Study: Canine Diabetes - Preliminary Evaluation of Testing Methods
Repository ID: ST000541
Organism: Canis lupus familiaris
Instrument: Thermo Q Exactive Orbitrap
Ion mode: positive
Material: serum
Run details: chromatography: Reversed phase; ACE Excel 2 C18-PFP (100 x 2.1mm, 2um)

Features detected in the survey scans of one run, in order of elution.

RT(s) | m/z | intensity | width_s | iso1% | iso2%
3 | 149.0818 | 1.0e6 | 1 | - | -
3 | 153.0887 | 4.3e5 | 1 | - | -
3 | 129.0404 | 1.0e6 | 1 | - | -
3 | 126.0771 | 6.1e5 | 1 | - | -
3 | 127.0612 | 4.4e5 | 1 | - | -
3 | 154.0832 | 4.0e5 | 1 | - | -
3 | 141.0877 | 3.8e5 | 1 | - | -
3 | 171.0620 | 3.5e5 | 1 | - | -
3 | 152.0676 | 3.4e5 | 1 | - | -
3 | 137.0565 | 2.8e5 | 1 | - | -
3 | 168.0988 | 2.7e5 | 1 | - | -
3 | 136.0615 | 2.7e5 | 1 | - | -
3 | 156.0510 | 2.4e5 | 1 | - | -
3 | 132.1016 | 2.3e5 | 1 | - | -
3 | 151.0723 | 2.3e5 | 1 | - | -
3 | 166.0834 | 2.2e5 | 1 | - | -
3 | 179.0783 | 1.9e5 | 1 | - | -
3 | 85.0508 | 1.9e5 | 1 | - | -
3 | 115.0612 | 1.9e5 | 1 | - | -
4 | 247.1657 | 1.1e6 | 1 | - | -
4 | 146.9799 | 1.0e6 | 1 | - | -
4 | 197.0003 | 1.0e6 | 1 | - | -
4 | 128.1180 | 9.2e5 | 1 | - | -
4 | 87.0916 | 6.5e5 | 1 | - | -
4 | 121.0507 | 5.9e5 | 1 | - | -
4 | 126.1025 | 5.4e5 | 1 | - | -
4 | 806.5677 | 5.3e5 | 1 | 50 | -
4 | 97.0760 | 3.8e5 | 1 | - | -
4 | 125.0819 | 3.7e5 | 1 | - | -
4 | 155.9738 | 3.6e5 | 1 | - | -
4 | 87.0552 | 2.7e5 | 1 | - | -
4 | 140.0565 | 2.2e5 | 1 | - | -
4 | 126.0660 | 2.2e5 | 1 | - | -
4 | 419.2488 | 2.2e5 | 1 | - | -
4 | 369.3505 | 1.4e6 | 1 | 26 | -
4 | 282.9096 | 1.1e6 | 1 | 17 | -
4 | 105.0421 | 8.8e5 | 1 | - | -
4 | 100.0137 | 7.8e5 | 1 | - | -
4 | 430.7470 | 7.2e5 | 1 | 43 | -
4 | 91.0084 | 6.4e5 | 1 | - | -
4 | 77.5000 | 6.3e5 | 1 | - | -
4 | 242.2834 | 6.0e5 | 1 | - | -
4 | 132.0353 | 5.6e5 | 1 | - | -
4 | 120.0146 | 5.0e5 | 1 | - | -
4 | 166.0971 | 5.0e5 | 1 | - | -
4 | 133.5298 | 4.0e5 | 1 | - | -
4 | 78.9986 | 3.9e5 | 1 | - | -
4 | 108.5177 | 3.8e5 | 1 | - | -
4 | 782.5680 | 3.7e5 | 1 | - | -
4 | 70.9910 | 3.4e5 | 1 | - | -
4 | 165.1132 | 3.4e5 | 1 | - | -
4 | 254.9147 | 3.0e5 | 1 | - | -
4 | 165.9826 | 2.6e5 | 1 | - | -
4 | 142.9909 | 2.0e5 | 1 | - | -
4 | 103.0501 | 2.0e5 | 1 | - | -
4 | 143.0811 | 1.9e5 | 1 | - | -
4 | 125.0706 | 1.9e5 | 1 | - | -
4 | 139.9876 | 1.4e6 | 1 | - | -
4 | 226.0113 | 1.1e6 | 1 | - | -
4 | 100.0109 | 9.3e5 | 1 | - | -
4 | 130.5330 | 8.6e5 | 1 | - | -
4 | 119.0252 | 8.5e5 | 1 | - | -
4 | 140.9955 | 6.6e5 | 1 | - | -
4 | 153.9928 | 5.7e5 | 1 | - | -
4 | 101.5086 | 5.6e5 | 1 | - | -
4 | 113.5182 | 4.8e5 | 1 | - | -
4 | 91.0056 | 4.7e5 | 1 | - | -
4 | 205.0166 | 4.5e5 | 1 | - | -
4 | 163.9905 | 4.5e5 | 1 | - | -
4 | 228.0068 | 4.5e5 | 1 | - | -
4 | 119.5226 | 3.8e5 | 1 | - | -
4 | 104.1066 | 3.5e5 | 1 | - | -
4 | 118.0277 | 3.4e5 | 1 | - | -
4 | 122.9638 | 3.2e5 | 1 | - | -
4 | 133.0327 | 3.2e5 | 1 | - | -
4 | 147.9756 | 2.4e5 | 1 | - | -
4 | 185.9824 | 2.3e5 | 1 | - | -
4 | 145.9540 | 2.1e5 | 1 | - | -
4 | 115.9640 | 2.1e5 | 2 | - | -
4 | 117.5293 | 2.0e5 | 1 | - | -
4 | 123.0913 | 2.0e5 | 1 | - | -
4 | 162.9977 | 1.3e6 | 3 | - | -
4 | 287.8880 | 1.1e6 | 1 | - | -
4 | 148.4741 | 9.8e5 | 1 | - | -
4 | 130.5214 | 9.5e5 | 1 | - | -
4 | 139.9628 | 9.2e5 | 1 | - | -
4 | 200.9952 | 8.8e5 | 1 | - | -
4 | 168.9873 | 6.9e5 | 1 | - | -
4 | 105.5196 | 6.1e5 | 1 | - | -
4 | 152.9945 | 5.7e5 | 1 | - | -
4 | 137.9872 | 5.1e5 | 2 | - | -
4 | 138.4949 | 4.6e5 | 1 | - | -
4 | 196.0163 | 4.1e5 | 1 | - | -
4 | 107.5172 | 4.0e5 | 1 | - | -
4 | 234.9559 | 4.0e5 | 1 | - | -
4 | 201.9906 | 3.9e5 | 1 | - | -
4 | 96.5144 | 3.6e5 | 1 | - | -
4 | 77.0009 | 3.1e5 | 1 | - | -
4 | 271.9157 | 3.1e5 | 1 | - | -
4 | 139.0177 | 2.8e5 | 3 | - | -
4 | 116.1068 | 2.8e5 | 2 | - | -
4 | 91.0243 | 2.8e5 | 3 | - | -
4 | 83.5169 | 2.8e5 | 1 | - | -
4 | 96.9605 | 2.5e5 | 1 | - | -
4 | 286.8911 | 2.5e5 | 1 | - | -
4 | 163.4907 | 2.5e5 | 1 | - | -
4 | 108.0228 | 2.4e5 | 1 | - | -
4 | 161.0024 | 1.8e5 | 2 | - | -
4 | 195.9930 | 6.6e5 | 2 | - | -
4 | 116.5240 | 6.2e5 | 1 | - | -
4 | 119.0135 | 5.1e5 | 1 | - | -
4 | 125.5292 | 3.3e5 | 1 | - | -
4 | 149.9876 | 3.2e5 | 1 | - | -
4 | 223.9878 | 3.1e5 | 3 | - | -
5 | 130.9661 | 1.2e6 | 2 | - | -
5 | 167.9982 | 4.8e5 | 1 | - | -
5 | 126.9718 | 3.2e5 | 1 | - | -
5 | 169.9971 | 1.9e5 | 2 | - | -
5 | 132.0034 | 1.9e5 | 33 | - | -
5 | 118.0861 | 1.4e6 | 34 | 5 | -
5 | 172.9768 | 2.4e5 | 9 | - | -
8 | 116.0785 | 4.7e5 | 12 | - | -
8 | 84.0444 | 2.2e5 | 26 | - | -
8 | 97.0648 | 5.8e5 | 16 | - | -
8 | 112.0756 | 2.0e5 | 28 | - | -
8 | 124.0395 | 1.8e5 | 8 | - | -
8 | 99.0804 | 8.0e5 | 16 | - | -
9 | 95.0855 | 4.1e5 | 23 | - | -
9 | 128.0704 | 4.1e5 | 32 | - | -
9 | 83.0492 | 3.3e5 | 16 | - | -
9 | 108.0444 | 2.2e5 | 15 | - | -
9 | 122.0600 | 1.9e5 | 29 | - | -
9 | 85.0648 | 8.7e5 | 14 | 6 | -
9 | 71.0492 | 2.6e5 | 15 | - | -
10 | 113.0596 | 1.4e6 | 29 | 7 | -
10 | 113.0960 | 1.0e6 | 18 | 8 | -
10 | 109.1011 | 6.8e5 | 24 | - | -
10 | 141.1272 | 4.4e5 | 23 | - | -
10 | 94.0054 | 4.2e5 | 16 | - | -
10 | 81.0699 | 3.9e5 | 19 | - | -
10 | 130.0940 | 3.2e5 | 14 | - | -
10 | 86.0600 | 3.6e5 | 33 | - | -
10 | 131.9740 | 1.9e5 | 30 | - | -
10 | 83.0855 | 3.2e5 | 18 | - | -
10 | 100.0756 | 2.6e5 | 33 | - | -
10 | 127.0752 | 1.2e6 | 29 | - | -
10 | 111.0804 | 1.2e6 | 20 | - | -
10 | 85.0284 | 5.9e5 | 31 | - | -
11 | 127.1116 | 9.0e5 | 23 | - | -
11 | 186.9559 | 3.3e5 | 32 | - | -
11 | 88.0757 | 7.6e5 | 32 | - | -
11 | 176.9716 | 4.6e5 | 31 | - | -
11 | 112.0392 | 2.5e5 | 26 | - | -
12 | 123.1167 | 3.9e5 | 26 | - | -
12 | 89.0597 | 2.0e5 | 20 | - | -
12 | 139.1116 | 7.6e5 | 27 | - | -
12 | 114.0549 | 6.6e5 | 30 | - | -
12 | 99.0441 | 9.0e5 | 32 | - | -
12 | 155.1064 | 5.4e5 | 31 | - | -
12 | 111.0439 | 4.2e5 | 32 | - | -
12 | 125.0960 | 1.3e6 | 23 | - | -
12 | 185.1532 | 4.1e5 | 31 | 14 | -
12 | 157.1220 | 1.3e6 | 25 | 10 | -
12 | 141.0908 | 9.9e5 | 30 | - | -
12 | 139.0752 | 5.1e5 | 31 | - | -
12 | 155.1427 | 2.6e5 | 25 | - | -
13 | 102.0549 | 4.4e5 | 31 | - | -
13 | 153.0908 | 3.4e5 | 31 | - | -
13 | 171.1012 | 3.4e5 | 31 | - | -
13 | 169.1220 | 3.0e5 | 31 | - | -
13 | 199.1688 | 2.4e5 | 31 | - | -
13 | 117.0909 | 2.2e5 | 21 | - | -
13 | 103.0752 | 1.9e5 | 21 | - | -
13 | 149.0360 | 1.9e5 | 18 | - | -
13 | 130.0497 | 1.9e5 | 30 | - | -
13 | 171.1376 | 7.9e5 | 30 | 11 | -
13 | 117.0545 | 6.6e5 | 31 | - | -
13 | 131.0701 | 3.8e5 | 31 | - | -
13 | 153.1271 | 3.4e5 | 29 | - | -
13 | 145.0856 | 2.1e5 | 28 | - | -
13 | 119.0814 | 1.4e6 | 21 | - | -
13 | 125.0596 | 5.0e5 | 30 | - | -
13 | 107.0491 | 1.9e5 | 17 | - | -
14 | 167.1059 | 2.2e5 | 37 | - | -
14 | 123.0803 | 2.1e5 | 31 | - | -
14 | 143.0701 | 5.5e5 | 31 | 9 | -
14 | 157.0857 | 5.0e5 | 31 | - | -
14 | 100.0392 | 3.4e5 | 32 | - | -
14 | 200.9952 | 7.3e5 | 28 | - | -
14 | 88.0393 | 3.6e5 | 26 | - | -
15 | 103.0389 | 3.0e5 | 30 | - | -
15 | 102.0912 | 5.6e5 | 32 | - | -
15 | 115.0389 | 4.2e5 | 29 | - | -
16 | 129.0547 | 6.0e5 | 30 | - | -
17 | 177.9794 | 3.7e5 | 26 | - | -
21 | 127.0389 | 2.2e5 | 31 | - | -
23 | 116.0525 | 1.9e5 | 29 | - | -
23 | 89.0345 | 2.3e5 | 30 | - | -
30 | 122.0191 | 4.7e5 | 28 | - | -
33 | 150.0139 | 4.3e5 | 29 | - | -
